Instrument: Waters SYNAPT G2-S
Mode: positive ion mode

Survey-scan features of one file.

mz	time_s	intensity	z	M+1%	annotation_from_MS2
129.015	34	1.7e4	-	-
144.993	34	3.6e3	-	-
170.093	37	4.4e4	-	-
144.103	42	2.9e6	1	7
138.056	42	4.6e5	-	-
114.067	42	3.3e5	-	-
166.085	42	8.4e4	1	6
160.098	42	7.1e4	1	8
182.058	42	5.6e4	-	-
365.106	42	1.3e4	-	-
198.053	42	7.1e3	-	-
309.178	42	4.3e3	-	-
217.155	46	1.3e4	-	-
156.078	46	7.5e3	-	-
185.043	46	4.5e3	-	-
124.088	46	4.5e3	-	-
123.056	46	4.5e3	-	-
169.061	46	3.8e3	-	-
153.067	51	1.5e4	-	-
152.033	51	1.1e4	-	-
144.066	51	6.9e3	-	-
130.051	51	5.8e3	-	-
343.064	51	5.2e3	-	-
150.078	51	4.8e3	-	-
188.104	51	4.1e3	-	-
226.069	51	3.9e3	-	-
215.017	54	1.1e5	1	6
167.057	54	8.7e4	-	-
367.150	54	3.9e4	1	20	C17H23N2O7+
236.998	54	1.9e4	-	-
181.072	54	1.3e4	-	-
393.983	54	9.3e3	-	-
267.059	54	7.4e3	-	-
137.047	54	7.2e3	-	-
423.008	54	6.6e3	-	-
142.087	54	5.1e3	-	-
252.973	54	5.0e3	-	-
247.108	54	4.2e3	-	-
124.076	54	4.0e3	-	-
132.988	54	3.9e3	-	-
